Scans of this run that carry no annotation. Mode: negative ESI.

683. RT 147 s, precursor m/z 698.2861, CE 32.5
mass/charge,Abundance
59.0122,10.8
61.9867,100.0

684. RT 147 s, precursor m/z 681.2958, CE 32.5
mass/charge,Abundance
78.9578,83.4
82.0549,81.0
299.9912,98.8
448.4860,99.4
512.1164,97.2
549.5004,100.0

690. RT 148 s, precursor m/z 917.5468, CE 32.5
mass/charge,Abundance
281.2484,100.0

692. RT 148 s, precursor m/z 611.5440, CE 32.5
mass/charge,Abundance
281.2484,100.0

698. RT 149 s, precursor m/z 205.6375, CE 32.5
mass/charge,Abundance
74.0684,81.7
150.0844,100.0

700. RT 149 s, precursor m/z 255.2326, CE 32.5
mass/charge,Abundance
255.2327,100.0
255.2883,0.8

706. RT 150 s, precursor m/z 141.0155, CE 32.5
mass/charge,Abundance
59.0123,100.0

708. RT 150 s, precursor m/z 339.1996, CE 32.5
mass/charge,Abundance
73.9153,1.7
79.0870,1.4
108.8950,1.5
163.1113,6.2
183.0110,8.6
339.1996,100.0

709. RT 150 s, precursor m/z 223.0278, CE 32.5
mass/charge,Abundance
59.0123,55.7
66.0201,5.4
83.0802,5.9
131.9879,6.5
141.0156,9.6
214.0234,6.7
223.0283,100.0

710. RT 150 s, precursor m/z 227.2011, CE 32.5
mass/charge,Abundance
77.9318,2.1
227.2011,100.0

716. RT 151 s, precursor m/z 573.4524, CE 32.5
mass/charge,Abundance
51.9109,15.1
112.0583,16.0
269.2532,19.9
480.4639,20.8
573.4477,100.0

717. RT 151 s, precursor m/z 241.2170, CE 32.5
mass/charge,Abundance
59.0121,2.6
74.0938,3.4
79.9518,2.7
225.0261,8.7
241.2170,100.0

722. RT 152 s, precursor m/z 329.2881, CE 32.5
mass/charge,Abundance
74.9892,13.8
92.9917,3.2
181.9276,3.4
204.0081,3.3
245.2354,3.5
307.0546,4.1
311.2773,9.7
313.2569,6.0
329.2880,100.0

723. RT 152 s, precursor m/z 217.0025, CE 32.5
mass/charge,Abundance
59.0122,100.0
62.0335,4.7
97.9917,4.1
174.9915,49.6
217.0024,31.5

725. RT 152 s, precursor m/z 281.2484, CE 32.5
mass/charge,Abundance
281.1862,0.6
281.2484,100.0

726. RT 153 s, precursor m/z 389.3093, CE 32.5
mass/charge,Abundance
59.0122,100.0

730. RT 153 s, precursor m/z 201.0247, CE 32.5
mass/charge,Abundance
59.0123,100.0
87.0072,4.4
157.0346,8.6
201.0248,22.3

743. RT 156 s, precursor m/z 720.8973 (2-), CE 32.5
mass/charge,Abundance
101.0228,16.7
113.0229,9.8
126.0546,12.7
139.2513,7.8
170.0446,15.7
179.0555,8.7
290.0884,100.0
464.8032,7.7
581.1821,37.5
720.8983,14.4
779.7953,8.4
860.6110,10.5
1151.6864,11.9
1360.9945,10.6

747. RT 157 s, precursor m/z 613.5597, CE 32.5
mass/charge,Abundance
283.2642,100.0

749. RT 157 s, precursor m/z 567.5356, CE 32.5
mass/charge,Abundance
283.2642,100.0

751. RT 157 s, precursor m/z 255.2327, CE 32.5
mass/charge,Abundance
91.5674,1.2
255.2327,100.0

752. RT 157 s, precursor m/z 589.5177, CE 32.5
mass/charge,Abundance
283.2641,100.0
589.5189,9.2

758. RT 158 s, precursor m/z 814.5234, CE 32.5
mass/charge,Abundance
61.9291,34.6
78.9575,46.2
130.0464,38.5
140.0102,46.6
248.3061,44.8
255.2312,100.0
361.8712,42.1
367.2157,48.4
464.3141,57.2
585.6187,53.0
800.4830,48.5

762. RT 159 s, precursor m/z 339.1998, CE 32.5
mass/charge,Abundance
53.2766,1.4
56.6065,1.4
57.6171,1.5
58.7974,1.3
59.1230,1.6
60.4441,1.5
91.5662,3.9
109.1378,1.7
183.0111,11.5
339.1999,100.0

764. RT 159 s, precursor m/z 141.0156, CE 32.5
mass/charge,Abundance
59.0122,100.0

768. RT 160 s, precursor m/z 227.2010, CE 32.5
mass/charge,Abundance
68.9940,2.9
85.0702,2.8
224.8345,2.9
227.2012,100.0

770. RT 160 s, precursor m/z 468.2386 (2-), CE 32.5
mass/charge,Abundance
78.9574,100.0
96.9680,79.1
100.2484,10.7
104.1528,9.7
152.9946,17.0
223.0036,14.1
241.0116,83.5
255.2323,89.0
303.2328,59.9
304.2375,15.3
390.2563,26.5
395.0151,11.8
408.2670,26.0
817.1920,12.3

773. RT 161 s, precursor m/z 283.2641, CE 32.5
mass/charge,Abundance
283.2642,100.0

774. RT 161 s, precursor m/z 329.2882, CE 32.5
mass/charge,Abundance
59.0123,3.9
74.9892,14.3
182.8548,2.6
311.2777,9.1
313.2571,4.8
329.2881,100.0

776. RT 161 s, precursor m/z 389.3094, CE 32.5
mass/charge,Abundance
59.0123,100.0

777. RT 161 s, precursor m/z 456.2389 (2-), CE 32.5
mass/charge,Abundance
72.3153,9.9
78.9575,69.0
85.3742,8.1
96.9680,40.4
152.9944,20.2
158.4569,8.1
159.3808,7.4
164.4385,9.8
167.8190,9.0
241.0119,45.5
255.2336,54.4
279.2326,100.0
447.1278,10.1
815.1097,9.9

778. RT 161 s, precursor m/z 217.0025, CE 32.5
mass/charge,Abundance
59.0123,100.0
174.9914,42.3
217.0030,23.4

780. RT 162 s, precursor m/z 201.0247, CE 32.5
mass/charge,Abundance
59.0122,100.0
87.0072,6.9
157.0345,7.4
201.0248,18.1

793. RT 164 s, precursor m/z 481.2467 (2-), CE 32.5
mass/charge,Abundance
78.9576,100.0
96.9680,41.7
136.5099,18.9
152.9946,31.2
183.0304,17.8
188.2086,16.9
209.8038,20.5
223.0000,19.4
241.0125,44.1
267.2684,18.1
277.6737,18.1
485.1430,20.0
835.5759,21.6

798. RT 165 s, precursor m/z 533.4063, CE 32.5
mass/charge,Abundance
59.0123,100.0
83.9109,5.3
173.1133,6.2
219.0870,17.8
310.6941,6.6
387.2748,8.4
473.3853,59.7

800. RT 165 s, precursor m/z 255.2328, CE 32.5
mass/charge,Abundance
255.1764,0.6
255.1902,0.7
255.2328,100.0
255.2876,0.7

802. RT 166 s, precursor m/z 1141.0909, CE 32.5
mass/charge,Abundance
127.0751,46.7
171.0654,100.0
189.0762,50.0
241.2091,4.8
428.2350,4.4
498.8834,5.0
958.0317,5.4

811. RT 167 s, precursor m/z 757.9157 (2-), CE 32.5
mass/charge,Abundance
113.0228,100.0
161.0445,24.6
247.2387,11.6
255.6614,13.1
290.0885,88.2
327.1191,12.5
383.7802,12.9
438.6488,12.0
446.6375,13.8
572.1899,19.1
655.2177,14.4
673.2339,91.7
835.2816,61.2
895.2727,13.3

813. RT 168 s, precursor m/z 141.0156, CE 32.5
mass/charge,Abundance
59.0123,100.0

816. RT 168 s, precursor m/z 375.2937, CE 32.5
mass/charge,Abundance
56.4821,86.9
65.4005,89.2
73.7274,81.9
75.7822,100.0
91.5643,97.4
185.7571,89.1
372.0848,84.3

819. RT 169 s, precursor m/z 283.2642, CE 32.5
mass/charge,Abundance
91.5650,2.0
283.2642,100.0

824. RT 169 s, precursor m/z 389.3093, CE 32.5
mass/charge,Abundance
59.0123,100.0

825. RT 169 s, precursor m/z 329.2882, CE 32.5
mass/charge,Abundance
74.9892,11.3
92.9998,6.5
311.2784,9.7
313.2565,5.2
329.2881,100.0

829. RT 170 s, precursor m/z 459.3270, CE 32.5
mass/charge,Abundance
51.0373,4.6
209.9762,2.1
311.1315,2.1
459.3268,100.0

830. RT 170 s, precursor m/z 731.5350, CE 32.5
mass/charge,Abundance
59.0123,8.9
78.9574,100.0
122.9838,4.2
168.0421,93.6
657.4976,55.4

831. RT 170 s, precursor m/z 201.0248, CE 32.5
mass/charge,Abundance
59.0123,100.0
87.0072,6.2
157.0342,8.0
201.0249,21.8

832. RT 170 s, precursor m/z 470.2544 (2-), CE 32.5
mass/charge,Abundance
75.7320,9.4
78.9575,95.4
91.5646,11.0
96.9679,47.7
129.5483,10.4
152.9944,18.7
223.0008,10.0
241.0109,63.0
259.0232,9.6
279.2331,100.0
283.2635,60.8
284.2649,14.5
657.0693,9.6
863.4993,12.1

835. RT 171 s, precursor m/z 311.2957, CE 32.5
mass/charge,Abundance
183.0112,2.8
311.2956,100.0

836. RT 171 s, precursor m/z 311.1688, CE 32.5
mass/charge,Abundance
183.0111,11.4
311.1690,100.0

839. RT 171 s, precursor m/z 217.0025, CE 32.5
mass/charge,Abundance
59.0122,100.0
81.2782,4.3
91.5678,9.7
109.5327,5.1
110.2823,4.3
174.9916,51.5
217.0028,23.4

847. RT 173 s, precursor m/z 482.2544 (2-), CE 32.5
mass/charge,Abundance
78.9574,100.0
91.5658,23.6
96.9681,75.9
131.2379,6.8
152.9951,30.0
182.3689,7.1
223.0004,21.6
241.0115,72.9
259.2444,6.7
283.2645,70.4
284.2682,13.0
303.2331,43.2
358.7591,6.9
936.3165,8.2

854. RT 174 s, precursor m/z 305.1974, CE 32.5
mass/charge,Abundance
59.0122,14.1
82.9077,7.7
141.0156,16.7
152.9387,6.6
219.0873,100.0
289.1660,43.0
305.1974,69.3

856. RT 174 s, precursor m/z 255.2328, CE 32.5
mass/charge,Abundance
255.1902,0.8
255.2327,100.0

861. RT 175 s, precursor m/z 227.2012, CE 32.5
mass/charge,Abundance
139.9593,3.8
227.2011,100.0

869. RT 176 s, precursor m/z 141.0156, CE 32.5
mass/charge,Abundance
59.0122,100.0

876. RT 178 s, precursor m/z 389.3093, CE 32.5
mass/charge,Abundance
59.0123,100.0

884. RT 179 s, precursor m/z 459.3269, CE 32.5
mass/charge,Abundance
51.0374,4.6
79.0144,1.2
172.1230,1.4
285.9449,1.9
339.2883,1.5
339.8407,1.5
459.3269,100.0

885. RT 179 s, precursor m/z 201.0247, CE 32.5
mass/charge,Abundance
59.0122,100.0
87.0072,5.5
157.0344,9.1
201.0247,21.1

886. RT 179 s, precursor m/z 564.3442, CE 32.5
mass/charge,Abundance
52.9748,0.5
78.9322,0.5
85.0029,1.4
85.9985,0.5
130.1139,0.6
294.7564,0.6
346.1772,1.2
421.9094,0.8
564.3444,100.0

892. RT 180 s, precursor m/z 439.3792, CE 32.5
mass/charge,Abundance
60.0730,7.5
81.0329,17.9
83.0486,100.0
113.0228,14.6
125.0955,11.3
127.0390,8.8
341.3649,7.3
439.3796,16.8

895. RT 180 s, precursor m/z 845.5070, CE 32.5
mass/charge,Abundance
61.9868,100.0

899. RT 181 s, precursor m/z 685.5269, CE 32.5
mass/charge,Abundance
78.9575,100.0
168.0421,94.4
191.1045,19.7
617.8168,26.4

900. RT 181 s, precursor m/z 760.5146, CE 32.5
mass/charge,Abundance
59.0123,6.8
78.9574,100.0
96.9681,4.1
152.9947,24.5
168.0421,66.8
169.0460,5.2
255.2327,24.0
281.2488,30.5
283.2633,10.2
391.2235,4.4
417.2420,7.8
686.5332,48.5

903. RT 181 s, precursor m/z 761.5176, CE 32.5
mass/charge,Abundance
78.9574,100.0
152.9945,30.7
168.0421,51.8
169.0457,11.8
255.2326,15.5
256.2376,7.2
281.2483,17.9
282.2511,18.5
283.2636,8.4
284.2679,5.7
368.9185,4.6
417.2405,4.6
674.4879,4.8
687.5353,32.2

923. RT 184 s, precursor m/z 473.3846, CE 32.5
mass/charge,Abundance
59.0124,24.2
114.1173,11.1
130.0455,10.7
186.9150,10.4
201.0858,9.6
219.0880,71.5
316.8132,11.3
387.2765,44.8
457.3538,59.7
473.3860,100.0

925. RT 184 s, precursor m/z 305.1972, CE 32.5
mass/charge,Abundance
59.0122,26.0
141.0154,15.2
219.0871,100.0
289.1658,58.1
305.1973,98.5

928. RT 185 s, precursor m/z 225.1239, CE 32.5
mass/charge,Abundance
152.8149,3.7
182.1179,39.9
225.1242,100.0

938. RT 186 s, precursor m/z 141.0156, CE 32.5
mass/charge,Abundance
59.0123,100.0

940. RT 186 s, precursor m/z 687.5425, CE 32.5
mass/charge,Abundance
78.9574,100.0
168.0420,79.2
687.5443,29.1

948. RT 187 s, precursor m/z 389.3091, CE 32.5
mass/charge,Abundance
59.0122,100.0

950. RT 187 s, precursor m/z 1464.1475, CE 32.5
mass/charge,Abundance
168.0421,41.8
687.5448,100.0

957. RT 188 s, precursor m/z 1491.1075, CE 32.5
mass/charge,Abundance
152.9946,43.2
168.0423,24.1
279.2332,4.9
281.2480,29.4
283.2642,100.0
417.2420,8.6
419.2570,29.9
437.2654,12.0
687.5457,19.0
688.5493,11.5
701.5128,60.2
713.5640,18.3
714.5620,13.1
788.5366,10.6

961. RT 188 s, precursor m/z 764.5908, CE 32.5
mass/charge,Abundance
59.0123,23.7
61.9868,19.4
78.9575,97.6
168.0421,76.1
169.0454,12.0
170.0463,5.6
227.2012,100.0
255.2327,79.6
279.2325,5.5
280.2360,5.5
303.2328,8.8
304.2357,7.6
689.5543,7.0
690.5655,48.6

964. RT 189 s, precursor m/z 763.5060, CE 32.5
mass/charge,Abundance
59.0122,7.0
78.9574,100.0
168.0421,90.2
279.2328,6.1
303.2331,8.6
304.2362,6.7
688.5487,4.2
689.5585,57.2

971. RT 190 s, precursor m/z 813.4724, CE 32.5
mass/charge,Abundance
71.0123,19.5
78.9574,91.2
85.0279,17.8
87.0073,42.4
113.0230,58.3
152.9949,67.4
168.0418,30.7
283.2650,100.0
284.2687,57.7
290.0879,31.2
303.2330,30.5
305.2493,49.1
306.2511,28.4
420.2608,22.0

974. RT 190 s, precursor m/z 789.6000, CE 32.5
mass/charge,Abundance
78.9574,65.2
96.9681,10.4
152.9946,77.0
281.2485,64.4
282.2519,42.2
283.2643,100.0
284.2678,72.5
303.2327,28.3
304.2361,22.3
305.2483,19.1
306.2523,14.3
419.2574,20.0
420.2600,18.8
702.5167,14.2

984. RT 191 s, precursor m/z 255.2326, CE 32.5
mass/charge,Abundance
255.1908,0.8
255.2328,100.0

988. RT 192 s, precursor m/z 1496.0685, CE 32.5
mass/charge,Abundance
140.0103,6.4
196.0371,4.1
255.2328,60.1
259.2431,6.8
279.2323,7.4
303.2328,100.0
452.2788,11.0
738.5089,22.2

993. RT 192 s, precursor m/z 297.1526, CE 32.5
mass/charge,Abundance
114.1031,2.2
138.8635,2.2
139.9277,2.6
162.2060,2.2
183.0110,9.9
297.1527,100.0

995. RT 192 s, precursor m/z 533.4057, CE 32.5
mass/charge,Abundance
59.0123,100.0
219.0873,16.0
387.2768,10.8
457.3537,11.4
473.3849,61.2

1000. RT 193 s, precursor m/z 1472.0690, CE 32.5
mass/charge,Abundance
140.0101,5.9
255.2327,43.1
279.2329,100.0
279.2640,4.3
281.2491,11.6
303.2335,20.6
452.2777,6.1
714.5048,20.1

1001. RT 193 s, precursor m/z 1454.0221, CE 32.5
mass/charge,Abundance
140.0109,14.8
196.0363,8.4
255.2327,100.0
279.2327,93.9
303.2328,89.0
376.2671,7.1
415.9562,7.5
428.4540,6.5
429.3048,7.2
452.2799,11.0
714.5094,19.6
738.5112,17.2
804.2333,7.3
1153.9388,7.5

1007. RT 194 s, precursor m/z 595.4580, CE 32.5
mass/charge,Abundance
59.0122,100.0
535.4927,4.0

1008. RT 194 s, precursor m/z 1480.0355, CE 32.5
mass/charge,Abundance
140.0102,17.8
196.0369,22.6
255.2324,53.2
279.2326,99.6
281.2486,59.8
283.2421,43.6
301.2160,16.5
303.2331,100.0
327.2334,91.8
329.2481,12.9
418.2732,13.3
436.2822,39.9
746.5187,48.4
764.5127,13.0

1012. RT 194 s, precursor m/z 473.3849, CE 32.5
mass/charge,Abundance
59.0122,7.9
159.0737,8.0
219.0873,51.5
374.7386,7.7
387.2772,30.6
457.3553,45.1
473.3867,100.0

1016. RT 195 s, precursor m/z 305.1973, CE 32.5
mass/charge,Abundance
55.9384,7.0
59.0121,21.3
80.0741,7.2
141.0160,21.2
177.0933,9.1
214.2014,8.6
219.0871,100.0
244.8034,9.5
289.1672,54.5
305.1974,90.3

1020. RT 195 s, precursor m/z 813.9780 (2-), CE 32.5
mass/charge,Abundance
113.0230,78.2
290.0880,100.0
367.3612,21.7
429.2809,17.9
438.1464,17.7
486.1065,17.2
557.4492,16.8
601.0416,20.4
648.6326,26.5
672.3593,18.0
673.2322,90.0
813.9766,29.8
835.2838,69.3
1581.8325,27.8

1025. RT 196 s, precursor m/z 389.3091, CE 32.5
mass/charge,Abundance
59.0123,100.0
91.5692,6.3

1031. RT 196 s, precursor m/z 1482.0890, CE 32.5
mass/charge,Abundance
140.0104,4.4
196.0376,4.7
259.2430,5.7
281.2490,4.2
303.2332,100.0
418.2731,5.1
436.2855,13.7
722.5127,23.5

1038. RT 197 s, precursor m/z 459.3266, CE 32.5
mass/charge,Abundance
51.0373,6.0
53.9849,2.7
106.8749,3.4
165.8433,3.3
225.9830,3.7
459.3273,100.0

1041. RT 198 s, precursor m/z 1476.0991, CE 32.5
mass/charge,Abundance
255.2328,33.7
281.2484,100.0
716.5240,19.0

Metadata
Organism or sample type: Homo sapiens
Mass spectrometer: Thermo Q Exactive Orbitrap
Method: reversed-phase C18, negative mode
Material: whole blood
Clinical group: maple syrup urine disease
Extract: methanol
Sample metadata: chromatography: Reversed phase; Phenomenex Kinetex C18 (30 x 2.1mm,1.7um); disease state: MSUD
Dataset: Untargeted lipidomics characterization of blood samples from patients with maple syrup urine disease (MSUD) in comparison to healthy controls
